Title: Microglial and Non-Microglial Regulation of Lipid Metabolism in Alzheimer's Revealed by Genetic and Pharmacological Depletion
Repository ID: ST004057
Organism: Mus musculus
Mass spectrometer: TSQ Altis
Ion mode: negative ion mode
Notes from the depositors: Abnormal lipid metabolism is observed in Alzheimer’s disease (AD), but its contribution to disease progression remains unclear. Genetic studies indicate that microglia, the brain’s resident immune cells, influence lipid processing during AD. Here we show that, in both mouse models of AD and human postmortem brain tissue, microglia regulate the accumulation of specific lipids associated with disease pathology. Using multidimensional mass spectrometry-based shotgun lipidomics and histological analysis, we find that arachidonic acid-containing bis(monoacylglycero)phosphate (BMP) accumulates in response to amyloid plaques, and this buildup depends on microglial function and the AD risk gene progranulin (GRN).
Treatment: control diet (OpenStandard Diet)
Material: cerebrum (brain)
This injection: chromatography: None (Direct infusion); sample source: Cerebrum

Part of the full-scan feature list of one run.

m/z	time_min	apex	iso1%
949.3	0.71	5.8e4	-
703.3	0.71	5.3e4	-
876.7	0.71	5.3e4	-
661.3	0.71	5.1e4	-
967.4	0.71	4.3e4	-
605.5	0.71	4.0e4	-
975.4	0.71	3.3e4	-
872.1	0.71	3.1e4	-
755.6	0.72	9.6e4	-
669.6	0.72	6.6e4	-
636.9	0.72	6.5e4	-
663.5	0.72	5.2e4	-
612.6	0.72	5.0e4	-
920.1	0.72	4.7e4	-
875.9	0.72	4.4e4	-
966.1	0.72	4.4e4	-
964.0	0.72	2.8e4	-
716.7	0.74	9.0e4	-
941.7	0.74	4.6e4	-
926.6	0.74	4.6e4	-
938.0	0.74	4.3e4	-
989.8	0.74	3.9e4	-
736.8	0.75	8.3e4	-
816.7	0.75	8.3e4	-
601.2	0.75	8.1e4	-
880.4	0.75	6.9e4	-
758.7	0.75	5.7e4	-
905.2	0.75	5.2e4	-
994.1	0.75	3.0e4	-
786.9	0.76	8.4e4	-
758.3	0.76	8.0e4	-
823.7	0.76	6.4e4	-
785.4	0.76	5.8e4	-
987.8	0.76	5.8e4	-
851.3	0.76	5.5e4	-
900.1	0.76	4.3e4	-
871.7	0.76	4.1e4	-
853.1	0.78	5.5e4	71
843.6	0.78	5.4e4	-
650.4	0.78	4.9e4	-
